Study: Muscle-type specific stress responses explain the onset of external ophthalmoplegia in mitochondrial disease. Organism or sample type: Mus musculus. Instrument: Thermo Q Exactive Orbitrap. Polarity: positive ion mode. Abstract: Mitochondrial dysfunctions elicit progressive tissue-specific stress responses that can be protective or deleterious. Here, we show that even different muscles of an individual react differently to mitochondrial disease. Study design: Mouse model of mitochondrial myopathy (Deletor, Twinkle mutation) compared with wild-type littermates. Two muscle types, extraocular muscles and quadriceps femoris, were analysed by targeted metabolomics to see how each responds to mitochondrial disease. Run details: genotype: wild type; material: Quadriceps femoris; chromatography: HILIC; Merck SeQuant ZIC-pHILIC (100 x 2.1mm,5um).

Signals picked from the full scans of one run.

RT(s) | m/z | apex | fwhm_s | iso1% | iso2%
487 | 168.069 | 1.4e5 | 13 | - | -
487 | 59.049 | 1.3e5 | 12 | - | -
488 | 224.113 | 2.7e6 | 12 | 12 | -
488 | 262.069 | 1.3e6 | 13 | - | -
488 | 243.981 | 2.5e5 | 56 | - | -
488 | 189.087 | 2.1e5 | 11 | - | -
488 | 234.134 | 1.8e5 | 25 | - | -
488 | 210.089 | 1.7e5 | 13 | - | -
488 | 343.163 | 1.6e5 | 10 | - | -
490 | 248.124 | 1.9e5 | 21 | - | -
490 | 147.076 | 1.7e5 | 15 | - | -
490 | 198.923 | 1.5e5 | 22 | - | -
490 | 261.145 | 1.4e5 | 26 | - | -
491 | 84.081 | 5.7e5 | 12 | - | -
491 | 233.132 | 5.2e5 | 13 | - | -
491 | 330.202 | 2.5e5 | 23 | - | -
491 | 227.043 | 2.2e5 | 11 | - | -
492 | 273.048 | 1.9e6 | 12 | 9 | 7
492 | 244.129 | 1.1e6 | 18 | - | -
492 | 203.103 | 7.3e5 | 16 | - | -
492 | 300.812 | 5.2e5 | 43 | - | -
492 | 176.883 | 4.3e5 | 25 | - | -
492 | 219.134 | 3.6e5 | 9 | - | -
492 | 235.093 | 2.3e5 | 11 | - | -
492 | 327.008 | 2.0e5 | 35 | - | -
492 | 356.778 | 1.9e5 | 41 | - | -
492 | 207.098 | 1.6e5 | 12 | - | -
493 | 103.050 | 2.0e5 | 13 | - | -
494 | 216.123 | 3.9e5 | 12 | - | -
494 | 454.044 | 1.3e5 | 11 | - | -
495 | 138.919 | 1.5e6 | 5 | - | -
495 | 378.133 | 9.5e5 | 14 | 18 | -
495 | 354.780 | 4.4e5 | 48 | - | -
495 | 143.082 | 2.4e5 | 9 | - | -
495 | 192.123 | 2.0e5 | 11 | - | -
497 | 298.814 | 1.7e6 | 56 | - | -
497 | 398.770 | 3.0e5 | 31 | - | -
497 | 416.089 | 2.4e5 | 16 | - | -
497 | 288.203 | 1.8e5 | 20 | - | -
497 | 219.098 | 1.7e5 | 14 | - | -
498 | 215.139 | 7.6e5 | 12 | 13 | -
498 | 166.073 | 1.5e5 | 14 | - | -
498 | 560.726 | 1.5e5 | 41 | - | -
499 | 70.065 | 3.2e5 | 9 | - | -
499 | 277.095 | 3.2e5 | 44 | - | -
499 | 622.726 | 1.8e5 | 38 | - | -
500 | 362.812 | 1.4e5 | 37 | - | -
501 | 61.040 | 1.7e6 | 22 | - | -
501 | 59.061 | 1.3e6 | 16 | - | -
501 | 360.814 | 4.5e5 | 43 | - | -
501 | 158.154 | 2.5e5 | 30 | - | -
501 | 203.139 | 1.5e5 | 14 | - | -
502 | 134.118 | 3.8e5 | 13 | - | -
502 | 150.078 | 3.1e5 | 12 | - | -
502 | 246.004 | 2.0e5 | 12 | - | -
502 | 522.771 | 1.8e5 | 18 | - | -
502 | 240.109 | 1.8e5 | 7 | - | -
504 | 176.872 | 1.8e6 | 8 | - | -
504 | 293.063 | 8.5e5 | 10 | 13 | -
504 | 229.145 | 4.4e5 | 20 | - | -
504 | 285.096 | 3.6e5 | 13 | - | -
504 | 460.770 | 3.6e5 | 51 | - | -
504 | 272.134 | 1.6e5 | 8 | - | -
504 | 462.768 | 1.5e5 | 34 | - | -
504 | 422.814 | 1.4e5 | 41 | - | -
505 | 74.097 | 2.8e6 | 7 | - | -
505 | 171.090 | 2.5e5 | 9 | - | -
505 | 187.108 | 1.9e5 | 17 | - | -
505 | 214.082 | 1.7e5 | 7 | - | -
505 | 198.089 | 1.4e5 | 6 | - | -
506 | 79.990 | 1.9e6 | 21 | - | -
506 | 131.082 | 5.1e5 | 12 | - | -
506 | 241.129 | 4.1e5 | 17 | - | -
506 | 369.177 | 2.5e5 | 8 | - | -
506 | 139.123 | 1.4e5 | 28 | - | -
506 | 198.053 | 1.4e5 | 7 | - | -
506 | 552.655 | 1.4e5 | 13 | - | -
507 | 299.171 | 5.1e5 | 14 | - | -
507 | 156.102 | 2.3e5 | 14 | - | -
507 | 185.092 | 2.1e5 | 7 | - | -
507 | 176.861 | 1.9e5 | 9 | - | -
507 | 660.682 | 1.3e5 | 26 | - | -
508 | 116.066 | 1.8e6 | 6 | - | -
508 | 117.068 | 8.2e5 | 5 | - | -
508 | 116.037 | 5.8e5 | 5 | - | -
508 | 150.089 | 3.9e5 | 8 | - | -
508 | 94.926 | 2.8e5 | 7 | - | -
508 | 282.146 | 2.2e5 | 14 | - | -
509 | 327.158 | 5.7e5 | 12 | - | -
509 | 138.066 | 2.6e5 | 29 | - | -
509 | 232.124 | 2.4e5 | 10 | - | -
509 | 180.878 | 2.3e5 | 22 | - | -
509 | 457.112 | 2.0e5 | 9 | - | -
511 | 133.061 | 1.2e6 | 16 | - | -
511 | 231.170 | 9.9e5 | 12 | - | -
511 | 231.134 | 6.9e5 | 8 | - | -
511 | 329.894 | 6.6e5 | 12 | - | -
511 | 391.895 | 4.3e5 | 8 | - | -
511 | 786.163 | 4.0e5 | 8 | - | -
511 | 385.861 | 3.0e5 | 9 | - | -
